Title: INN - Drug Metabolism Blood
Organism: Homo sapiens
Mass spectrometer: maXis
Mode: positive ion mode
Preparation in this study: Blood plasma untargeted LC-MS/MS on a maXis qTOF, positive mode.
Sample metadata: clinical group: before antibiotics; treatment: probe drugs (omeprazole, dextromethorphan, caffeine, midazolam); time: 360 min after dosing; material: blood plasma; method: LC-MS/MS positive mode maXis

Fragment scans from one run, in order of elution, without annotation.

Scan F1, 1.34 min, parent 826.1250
132.9842 9
158.9624 6
188.0715 23
193.9477 5
205.0949 22
206.0980 6
207.0779 4
249.0577 5
261.2505 5
364.9847 4
391.0034 4
475.9801 4
492.8582 5
519.9658 5
574.9911 4
621.9681 5
622.0294 100
623.0365 8
644.0140 8
682.7219 4
693.1448 6
703.4147 7
717.3218 4
718.1636 8
731.8455 5
735.3896 6
756.9431 4
788.4775 5

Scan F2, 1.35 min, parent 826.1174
188.0700 19
189.0786 6
190.0850 4
205.0949 12
208.0551 4
218.9731 3
331.9505 3
334.9344 3
375.9541 6
391.9722 4
393.9689 4
396.9984 4
457.9811 3
513.1183 3
540.0077 3
541.0247 5
598.8522 3
622.0300 100
622.1681 3
623.0325 14
624.0489 4
644.0183 5
685.9466 3
690.6773 3
753.0934 5
758.9007 3
762.8575 3
795.8781 3

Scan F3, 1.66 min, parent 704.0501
274.9272 3
330.9195 4
359.9859 6
372.9755 4
452.8013 3
509.8526 4
554.9692 4
602.0314 4
607.4275 5
622.0272 5
643.8738 7
643.9423 4
644.0099 100
645.0072 37
646.0151 23
646.7070 4
663.1798 4

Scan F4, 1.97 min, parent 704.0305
395.9533 6
468.8151 7
504.9689 5
570.8169 5
581.1239 8
597.6514 4
597.8063 5
643.3045 4
643.7703 7
643.9304 7
644.0136 100
645.0181 26
646.0341 15

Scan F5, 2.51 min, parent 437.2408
163.0079 10
195.0317 7
206.9225 7
230.9530 6
232.9898 15
245.0975 11
262.9837 6
296.9655 6
308.9795 6
314.9917 10
319.9347 13
345.0009 8
368.9673 7
372.9947 7
375.8489 7
393.0281 6
394.2423 6
408.9402 9
416.8211 11
418.3951 10
437.2348 100

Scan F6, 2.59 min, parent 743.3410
213.0554 6
223.0661 6
232.9844 10
240.1358 8
268.1279 11
316.1130 7
337.1405 7
344.1841 9
382.1644 8
497.2020 12
504.7742 10
578.3052 11
608.2872 7
644.0099 9
648.6368 8
654.6290 6
670.6655 8
680.3421 12
680.8405 21
694.3547 10
723.2485 7
734.3881 7
736.3732 7
736.8832 7
737.9888 7
740.2885 16
741.2756 7
743.3426 100

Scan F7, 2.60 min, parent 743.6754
129.0992 8
202.0867 9
230.0854 8
231.0595 8
268.1317 8
306.2307 10
322.0798 10
337.1488 12
480.1895 9
497.1926 10
549.2230 15
566.2311 10
566.8739 8
570.2931 9
578.2583 9
611.2456 10
634.7755 8
644.0172 14
654.3083 10
678.3500 11
680.3456 39
685.8577 11
687.3619 8
715.2406 10
737.6490 14
738.0070 14
738.9998 16
743.6750 100

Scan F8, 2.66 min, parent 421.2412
206.0919 7
228.1546 9
257.0814 7
275.0029 6
283.1060 6
301.1247 5
320.0879 9
320.9778 5
332.9250 9
336.9892 8
352.8914 6
382.1683 5
398.7903 10
416.1143 7
421.2427 100

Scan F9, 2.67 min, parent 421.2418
133.1054 7
141.0527 8
195.8773 4
264.2491 11
281.1711 7
302.9427 7
312.8854 7
313.0063 7
331.2084 6
334.1401 7
372.8121 5
390.9207 6
421.2422 100

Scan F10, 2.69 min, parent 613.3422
228.9796 3
240.0880 2
357.0092 2
436.8904 3
446.1931 2
477.1921 4
478.9738 4
482.8019 3
487.1071 3
492.9118 2
494.9178 2
510.8653 3
523.3310 2
525.0145 2
586.8622 3
593.9256 3
594.3793 3
613.3395 100

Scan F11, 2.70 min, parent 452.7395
120.0785 7
157.1403 8
210.1449 6
243.9396 7
253.1074 6
263.1393 100
264.1387 12
267.0864 10
301.1233 6
312.6636 11
320.8804 4
330.8436 8
346.9659 8
353.0415 6
357.7359 7
361.1908 6
365.9600 9
369.6808 6
370.2035 10
371.2126 6
400.0275 11
400.2208 7
408.2144 8
410.1680 6
451.1787 9

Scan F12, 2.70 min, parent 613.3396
135.0881 10
166.0831 7
214.1277 9
269.1741 12
288.9220 13
352.9387 6
422.9662 7
430.8469 9
433.9985 8
437.0305 5
448.8615 8
452.9685 7
455.9838 7
471.2081 11
490.8653 7
534.8635 7
597.2210 6
613.3417 100

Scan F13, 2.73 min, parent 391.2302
80.9474 25
201.1262 52
213.8638 52
259.0945 36
288.9805 49
319.9583 100
345.9805 30
389.2105 52

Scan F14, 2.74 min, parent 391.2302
159.0179 5
257.0397 3
304.8574 4
328.9365 4
340.9160 4
342.9002 5
346.9742 3
368.9297 3
389.2299 12
389.2717 6
389.7171 3
391.2314 100

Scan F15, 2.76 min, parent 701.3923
80.9456 5
263.0550 5
322.1245 4
364.9598 6
393.0158 5
446.8373 5
454.9166 3
465.2269 4
478.9829 5
480.8958 5
481.8721 5
486.8778 4
490.8521 4
499.8443 3
517.8716 5
531.6809 5
548.9494 5
551.7419 4
565.9529 4
569.9249 4
614.7629 4
630.8101 3
638.5732 8
644.0132 100
645.0092 12
650.1894 3
676.0427 4
701.3942 75

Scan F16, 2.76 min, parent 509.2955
80.9439 10
166.0992 10
217.0289 8
231.0967 9
254.8247 11
258.9367 11
293.9565 10
311.8842 6
316.8755 10
331.2184 12
340.9661 7
406.8794 8
406.9442 7
409.8532 7
444.8176 6
444.9326 5
447.0898 13
450.0210 11
509.2973 100

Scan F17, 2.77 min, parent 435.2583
140.0708 12
247.8771 6
266.0236 6
301.9931 10
324.9080 8
334.7866 5
370.9163 8
389.4237 11
391.0426 6
412.9205 11
413.1844 10
416.0883 10
416.1468 10
435.2529 100

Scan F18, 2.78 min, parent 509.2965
216.9172 6
309.1067 7
314.1247 6
314.9117 4
338.9773 4
372.8463 7
374.8102 5
379.8442 9
423.8633 7
430.0162 12
438.6975 5
448.2631 8
449.0186 11
464.9592 8
485.0237 8
507.2730 5
509.2895 100

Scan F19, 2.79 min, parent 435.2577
152.9732 9
197.0212 12
241.0642 7
246.9784 9
261.1075 7
322.9562 5
329.0119 5
344.8745 8
348.8959 4
357.0883 5
380.1129 7
384.8094 6
391.9019 9
401.0308 7
432.0308 4
433.1912 9
433.2475 8
435.2599 100

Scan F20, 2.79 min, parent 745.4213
80.9439 6
124.0353 11
222.1409 11
288.9087 6
331.9425 7
346.9276 12
388.7885 8
410.0251 9
443.7715 7
472.7793 9
506.8720 9
522.9088 5
539.9957 8
558.3643 6
565.7969 8
580.8945 7
606.8070 7
620.8693 8
630.8332 9
643.9136 10
662.0825 11
664.0402 9
680.7980 7
705.9931 9
724.4327 10
734.5935 5
742.3699 8
745.4208 100

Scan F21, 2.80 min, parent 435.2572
78.8828 6
187.0903 6
188.0700 8
229.1615 9
241.0652 5
262.9565 11
310.9272 8
365.2354 9
366.8868 7
384.7488 8
398.4029 5
413.4788 6
431.9904 5
433.2404 14
433.7264 9
435.2562 100

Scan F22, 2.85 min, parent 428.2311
120.0835 5
140.0690 6
142.9410 10
158.9643 8
180.1049 8
217.0709 5
223.1244 8
241.0710 5
250.9036 5
253.1153 3
253.1420 6
288.9177 7
318.9881 6
329.0533 4
331.1768 4
355.1486 4
369.9775 5
385.9994 6
388.0948 5
415.8789 5
426.2247 5
428.2338 100

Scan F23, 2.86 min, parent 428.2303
124.0832 4
178.8920 6
188.1042 10
237.0789 8
250.9322 7
253.1365 7
255.1326 7
292.9102 5
347.0067 8
357.8785 10
374.8565 8
384.0329 9
388.8861 5
392.1378 8
421.1448 8
425.2259 6
428.2326 100

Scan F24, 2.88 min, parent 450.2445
245.9198 5
273.0710 9
274.0778 9
299.1494 7
331.9278 6
333.8711 8
337.1055 4
359.0468 8
374.9724 8
391.2518 10
414.1718 8
419.0732 11
419.2100 11
447.2145 4
450.2437 100

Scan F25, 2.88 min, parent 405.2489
191.0177 12
229.0559 7
240.1292 6
244.9360 11
300.9145 7
405.2463 100

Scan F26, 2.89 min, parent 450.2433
89.0577 11
98.0638 15
134.0931 10
205.9748 10
245.0881 8
258.9151 9
280.0598 8
322.9189 9
388.0163 7
388.9816 11
391.1551 7
409.0911 6
447.7338 11
448.2557 14
450.2428 100

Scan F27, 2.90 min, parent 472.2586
115.0546 8
166.0935 10
210.1127 13
244.9833 4
254.1449 11
260.1482 9
264.1141 9
288.8988 4
299.1007 13
314.8678 10
322.9057 6
356.0664 9
358.9048 5
367.8767 6
412.9730 6
414.0141 8
433.9956 7
446.9600 6
448.0148 6
461.7679 7
463.2484 5
472.2593 100

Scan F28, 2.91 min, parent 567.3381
278.8928 5
294.8738 3
299.1573 6
386.9711 7
389.2244 4
417.0999 7
420.8096 6
422.0536 5
430.9911 5
437.9067 4
452.0622 6
455.8842 5
457.8774 4
461.0315 6
462.8417 7
475.6576 6
508.9388 5
551.4724 6
565.2902 4
567.3376 100

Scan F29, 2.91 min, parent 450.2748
89.0479 29
102.0657 51
113.0701 44
177.0771 43
177.1059 29
199.1213 48
204.9424 28
253.1376 44
270.9187 28
311.1689 31
325.0305 45
331.2177 87
336.9173 29
346.9720 35
384.9093 45
392.2334 29
418.9911 40
439.2473 40
450.2745 100

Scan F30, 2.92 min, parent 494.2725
150.1841 12
168.1055 10
175.0971 7
237.0050 5
244.9823 6
262.8642 9
288.9129 6
303.0878 7
303.1986 6
305.7698 5
321.1030 7
325.0862 7
332.9835 9
339.1402 8
344.9970 8
346.2359 3
375.8812 9
376.8597 6
416.0225 6
434.9464 6
436.8838 5
491.2421 8
492.7613 7
494.2664 100

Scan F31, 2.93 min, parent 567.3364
161.1309 6
192.0655 3
270.9781 4
303.1584 8
324.9794 4
361.8690 6
378.9250 7
382.8423 3
389.2340 8
465.2976 5
468.9632 4
494.2104 5
498.9404 8
499.9973 6
505.0069 4
508.8272 3
509.1321 5
523.9660 5
534.8430 5
565.2623 15
567.3324 100

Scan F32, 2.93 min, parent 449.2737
201.0832 6
239.0092 4
243.1233 6
304.9968 5
306.9778 5
315.0161 6
368.2045 6
378.8047 4
408.8857 7
418.8881 5
426.0007 7
447.2610 10
449.2747 100

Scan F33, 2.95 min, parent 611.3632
152.8927 6
232.8952 5
274.9946 9
310.1319 13
322.1791 7
337.1046 9
359.1552 9
377.8682 4
378.8388 7
410.8010 5
410.8469 10
413.2220 8
433.9577 11
465.8129 8
474.0778 6
486.9303 6
490.9260 9
503.8554 7
511.7898 11
522.9473 13
531.0468 7
565.9030 6
591.0885 6
593.3257 9
608.4177 6
609.3245 9
609.7590 6
611.3657 100

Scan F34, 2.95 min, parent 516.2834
166.0937 12
210.1145 12
221.1351 6
243.0315 11
253.0269 7
254.1428 9
281.0707 9
303.1822 10
313.8950 8
339.1319 6
343.1893 33
386.8264 6
394.1808 10
394.8409 5
406.9605 7
414.9725 7
430.9660 9
505.2720 11
513.2738 9
516.2809 100

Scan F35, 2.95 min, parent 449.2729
89.0597 9
242.8892 10
267.8392 7
270.1250 8
273.0650 8
323.2282 8
327.1533 11
374.8970 5
382.1918 8
447.2097 9
447.2679 8
449.2770 100

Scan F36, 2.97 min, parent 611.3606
212.9150 5
257.2260 4
280.2267 7
360.1683 7
360.9807 8
424.8109 7
428.7926 10
433.1319 6
435.1507 6
440.8285 7
475.2008 5
501.9727 7
509.2017 5
532.0264 7
538.0181 4
541.9952 7
552.1660 7
591.1340 6
591.5960 7
608.1710 4
609.3294 11
611.3690 100

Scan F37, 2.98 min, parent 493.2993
97.9938 3
129.0662 4
133.1072 3
160.9178 3
199.1532 3
227.0819 4
227.1503 3
230.1635 3
257.0872 3
258.2100 3
280.0864 4
281.1751 4
285.0964 4
288.8826 2
303.1978 13
321.2039 8
334.9098 3
366.8983 3
371.8993 4
377.4091 5
391.8326 4
416.9820 2
463.0401 6
480.3132 3
490.2769 3
491.2115 5
491.2841 8
493.2997 100

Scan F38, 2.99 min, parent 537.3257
89.0620 4
144.0790 7
146.0286 5
203.1314 4
207.1055 4
221.1526 5
223.0793 5
226.9334 4
231.1389 4
266.9230 3
281.0468 4
283.1028 5
298.1611 6
330.9058 4
345.2448 4
358.9097 5
360.0828 4
363.1611 6
379.8832 5
385.8251 4
438.2692 6
441.9992 3
442.2654 4
458.9401 4
488.5198 3
520.2609 4
534.2350 3
537.3267 100

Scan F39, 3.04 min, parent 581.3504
124.9151 4
147.1159 3
179.1327 3
221.1339 3
297.1587 4
339.0543 4
341.2439 2
378.9567 4
385.9742 3
400.0425 4
400.7669 2
430.9967 2
442.1879 3
475.0306 4
479.2222 3
480.1805 2
505.6063 3
508.8766 2
513.1993 2
521.8699 4
525.1328 2
575.6017 2
577.9172 2
578.2313 4
579.3251 6
579.8152 3
581.3522 100

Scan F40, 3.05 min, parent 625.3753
331.9544 1
393.9731 1
413.9771 2
455.9858 3
475.9882 2
477.9896 3
540.0082 4
558.0217 2
579.2199 1
622.0303 100
623.0327 33
625.3780 13

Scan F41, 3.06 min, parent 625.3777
225.9336 1
227.9320 1
269.9358 2
289.9455 2
393.9702 2
413.9772 2
455.9866 1
477.9912 3
540.0087 2
541.0051 1
558.0134 2
621.9367 1
622.0292 100
623.0339 29
625.3759 15

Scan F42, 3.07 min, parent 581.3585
133.0867 100
209.9818 60
263.0421 46
265.0961 67
303.1297 52
386.9709 73
390.8424 48
419.0282 42
475.9866 44
492.5515 69
498.9570 81
517.9212 52
539.1293 48
541.1672 44
579.3363 98

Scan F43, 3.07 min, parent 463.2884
127.0541 9
132.9880 9
189.0927 6
204.0725 7
207.0436 5
216.9249 11
244.9075 7
259.0039 12
282.8773 11
287.0444 11
288.1588 49
292.9838 8
308.9841 6
313.1234 6
351.8666 5
400.9442 9
401.2001 7
401.2752 5
407.1887 8
408.8671 11
458.9942 5
461.2117 9
463.2883 100

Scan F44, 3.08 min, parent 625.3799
311.9496 1
331.9587 1
413.9780 1
475.9937 1
477.9886 2
540.0054 4
541.0101 1
558.0148 2
622.0296 100
622.9365 1
623.0295 29
625.3763 15

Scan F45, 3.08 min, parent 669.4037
86.1020 7
169.0985 3
259.0063 6
318.8784 7
326.8830 5
332.9437 4
334.9416 4
378.9892 6
426.7104 3
477.9803 4
492.7586 5
493.2931 3
516.9726 3
532.9383 5
572.9792 8
579.7671 3
594.0694 5
597.0433 6
602.4659 5
617.2521 3
621.0381 3
621.2463 4
622.0278 33
641.3622 3
646.8543 6
651.2162 5
667.0711 5
669.4053 100

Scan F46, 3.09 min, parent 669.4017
86.0978 4
120.9885 6
130.0531 6
130.0948 5
150.1046 5
173.0877 4
191.1357 6
315.8948 6
338.1265 4
373.0660 3
476.9023 3
490.1592 4
514.7042 5
538.9633 4
550.5807 4
551.8846 4
552.0833 4
562.8656 3
563.0140 3
563.4335 4
583.0283 4
610.9078 3
611.6722 4
622.0222 31
623.0436 9
663.0914 4
667.3638 7
669.4005 100

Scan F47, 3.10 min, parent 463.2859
140.0698 9
147.1109 9
224.1241 11
244.9422 5
251.9466 6
253.2036 9
266.9122 5
285.9790 5
288.1558 13
296.1841 10
319.9640 5
326.0168 9
343.0236 10
345.9553 7
368.8743 6
374.9920 8
381.0421 4
397.0211 11
399.0313 11
406.1075 5
436.1402 5
437.1140 8
440.0072 6
451.7295 14
461.1366 8
461.2713 5
463.2898 100

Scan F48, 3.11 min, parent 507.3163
90.9753 5
128.9560 5
177.0562 5
219.1365 4
285.1353 6
286.9215 9
288.2702 6
288.9772 4
329.1683 2
332.2289 3
358.8317 3
367.1482 3
373.7158 4
380.9585 2
393.9272 3
418.0030 4
422.8872 3
423.2889 4
424.2929 5
460.9339 4
469.9589 5
491.0860 6
505.2465 9
505.2921 2
507.3135 100

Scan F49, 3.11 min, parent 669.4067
191.9590 5
234.0551 11
264.1344 6
311.1494 5
318.9797 7
322.1424 6
351.9630 7
393.9805 5
394.1342 8
434.9265 6
450.0137 5
467.9102 5
474.2052 9
499.5224 6
504.8073 5
535.8285 5
541.9772 5
565.0255 7
567.4824 6
576.0308 6
590.4941 5
622.0350 18
623.0391 9
624.1975 5
665.5757 6
667.2248 5
667.4068 10
669.4030 100

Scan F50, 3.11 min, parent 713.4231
229.9859 5
281.1327 7
304.9181 7
336.7117 4
384.9041 4
396.8204 4
409.0190 3
413.3052 5
434.9070 4
487.2408 4
504.8768 7
507.9797 4
537.1281 6
537.2699 7
562.8834 7
597.9940 4
608.2891 6
610.9080 5
614.8032 4
636.6743 8
644.0173 6
664.7584 7
680.9977 3
698.9068 10
702.6664 5
710.5163 4
713.4249 100

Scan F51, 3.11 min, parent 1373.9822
138.0558 24
168.0654 48
186.0825 31
204.0850 17
256.0793 20
274.0940 61
275.0899 20
302.0479 19
366.1409 100
367.1405 28
578.7508 17
710.8096 19
853.3954 18
983.7952 24
1085.8104 17
1103.8818 17
1306.9867 25
1365.1987 21
1365.7123 18
1366.8959 22
1369.4924 19
1370.2129 19
1370.2634 18
1370.3268 20
1371.3138 19
1371.6648 25
1371.7963 24
1372.3528 21
